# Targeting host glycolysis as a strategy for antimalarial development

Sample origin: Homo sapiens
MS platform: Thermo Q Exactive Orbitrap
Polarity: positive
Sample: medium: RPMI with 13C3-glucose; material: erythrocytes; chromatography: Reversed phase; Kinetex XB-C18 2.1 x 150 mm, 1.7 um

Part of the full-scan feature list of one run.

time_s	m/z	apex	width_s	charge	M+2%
4	74.061	1.1e7	3	-	-
4	81.018	4.0e6	3	-	-
5	100.076	9.9e6	5	-	-
5	79.022	8.2e7	5	-	-
9	74.061	1.0e7	7	-	-
9	100.076	9.8e6	3	-	-
13	74.061	9.4e6	2	-	-
16	79.022	7.5e7	5	-	-
16	74.061	1.0e7	7	-	-
16	81.018	3.7e6	43	-	-
19	100.076	9.7e6	6	-	-
21	177.164	8.7e6	11	1	-
21	195.175	4.3e6	13	1	-
21	217.159	3.4e6	7	1	-
21	189.128	3.0e6	8	1	-
21	121.029	2.9e6	10	1	-
21	139.039	2.4e6	10	1	-
21	193.159	2.0e6	9	1	-
21	90.092	1.7e6	5	1	-
21	207.175	1.7e6	10	-	-
21	135.117	9.0e5	13	1	-
21	175.148	6.9e5	10	1	-
21	129.070	6.5e5	8	-	-
21	247.206	6.0e5	9	1	-
21	231.211	5.8e5	10	1	-
21	211.169	5.4e5	14	-	-
21	223.133	4.8e5	7	-	-
21	259.206	4.4e5	8	1	-
21	187.148	4.2e5	11	1	-
21	110.105	3.8e5	13	-	-
25	74.061	1.1e7	13	-	-
25	100.076	9.9e6	5	-	-
25	109.102	4.3e6	13	-	-
25	235.206	4.3e6	9	1	-
25	141.055	2.9e6	9	1	-
25	127.112	2.5e6	14	1	-
25	227.164	1.6e6	10	1	-
25	209.154	1.4e6	10	1	-
25	229.216	1.0e6	9	1	-
25	149.133	8.8e5	10	1	-
25	257.248	6.3e5	17	1	-
25	217.195	5.4e5	9	-	-
25	167.143	5.3e5	11	-	-
25	153.055	3.9e5	9	-	-
31	79.022	7.3e7	11	-	-
31	100.076	9.8e6	5	-	-
38	100.076	1.1e7	7	-	-
40	79.019	5.2e5	4	-	-
42	74.061	1.1e7	12	-	-
44	131.118	9.9e6	45	-	-
44	141.055	6.3e6	3	1	-
44	109.102	4.8e6	6	1	-
44	157.084	2.6e6	6	1	-
44	135.102	2.3e6	8	1	28
44	153.128	2.0e6	6	1	-
44	193.159	1.4e6	11	1	-
44	117.091	1.2e6	7	-	-
44	445.120	9.6e5	3	1	24
44	152.128	6.9e5	4	-	-
44	217.195	6.9e5	5	1	-
44	175.148	6.8e5	9	1	-
44	247.206	5.0e5	9	1	-
44	147.044	4.2e5	6	-	-
44	191.180	3.9e5	6	-	-
45	177.164	1.0e7	9	1	1
45	235.206	5.6e6	6	1	-
45	195.175	4.9e6	9	1	-
45	121.029	3.9e6	7	1	-
45	139.039	3.1e6	8	1	-
45	189.128	2.8e6	9	1	-
45	227.164	2.8e6	4	1	-
45	217.159	2.3e6	10	1	-
45	209.154	2.0e6	5	1	-
45	151.112	2.0e6	9	1	-
45	207.175	1.6e6	9	1	-
45	133.101	1.5e6	9	1	-
45	149.133	1.3e6	5	1	-
45	135.117	1.3e6	6	1	-
45	121.102	1.0e6	9	1	-
45	95.086	1.0e6	11	1	-
45	137.133	9.8e5	8	1	-
45	81.071	9.4e5	11	-	-
45	123.117	8.3e5	11	1	-
45	153.055	7.0e5	4	-	-
45	167.143	6.8e5	9	1	-
45	107.086	6.6e5	11	-	-
45	211.169	6.1e5	9	1	-
45	187.148	6.0e5	6	-	-
45	185.154	5.7e5	10	-	-
45	129.070	4.4e5	11	-	-
45	167.070	4.1e5	5	-	-
45	259.206	4.1e5	9	-	-
45	151.039	3.9e5	4	-	-
45	249.221	3.8e5	9	-	-
46	127.112	3.1e6	10	1	-
46	229.216	1.4e6	5	1	49
46	123.044	1.1e6	11	1	-
46	93.071	9.5e5	10	-	-
46	119.086	6.4e5	11	-	-
46	257.248	6.1e5	10	1	-
